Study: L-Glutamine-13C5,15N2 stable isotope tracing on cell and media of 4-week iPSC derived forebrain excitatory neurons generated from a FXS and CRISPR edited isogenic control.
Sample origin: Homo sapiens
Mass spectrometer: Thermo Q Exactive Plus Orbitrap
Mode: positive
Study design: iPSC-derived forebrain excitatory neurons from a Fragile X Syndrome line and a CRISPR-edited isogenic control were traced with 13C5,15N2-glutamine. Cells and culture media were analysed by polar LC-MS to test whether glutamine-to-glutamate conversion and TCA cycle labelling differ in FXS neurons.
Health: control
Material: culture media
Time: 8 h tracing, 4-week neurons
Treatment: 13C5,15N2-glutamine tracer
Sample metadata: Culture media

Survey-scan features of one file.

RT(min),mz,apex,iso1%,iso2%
0.22,74.097,3.3e6,-,-
0.29,97.076,1.8e6,-,-
0.41,112.087,1.2e6,-,-
0.43,98.072,2.4e6,-,-
0.43,73.077,1.7e6,-,-
0.55,88.076,3.8e6,-,-
0.60,110.072,9.6e5,-,-
0.63,88.076,3.8e6,-,-
0.70,104.107,1.6e6,-,-
0.72,114.067,1.7e6,-,-
0.94,74.097,3.1e6,-,-
1.06,74.097,3.3e6,-,-
1.20,116.071,2.7e6,-,-
1.23,171.149,3.0e6,-,-
1.47,74.097,3.3e6,-,-
1.47,130.159,2.3e6,-,-
1.52,74.097,2.8e6,-,-
1.52,116.071,2.7e6,-,-
1.59,130.159,2.2e6,-,-
1.69,116.071,2.8e6,-,-
1.81,116.144,1.6e6,8,-
1.90,812.545,1.2e6,49,-
1.90,840.575,1.2e6,47,-
1.90,627.535,1.0e6,51,-
1.90,814.559,9.5e5,46,22
1.93,663.454,3.9e6,45,11
1.93,750.544,1.2e6,50,-
1.93,724.528,1.2e6,46,-
1.93,766.538,1.0e6,46,-
1.93,84.509,9.2e5,-,-
1.95,768.554,3.0e6,46,-
1.95,680.481,2.2e6,51,13
1.95,628.195,2.1e6,50,36
1.95,702.214,2.1e6,66,45
1.95,752.559,1.8e6,49,-
1.95,776.232,1.7e6,73,60
1.95,770.569,1.4e6,45,-
1.95,850.251,1.3e6,84,73
1.95,754.574,1.1e6,52,-
1.95,744.554,9.6e5,47,-
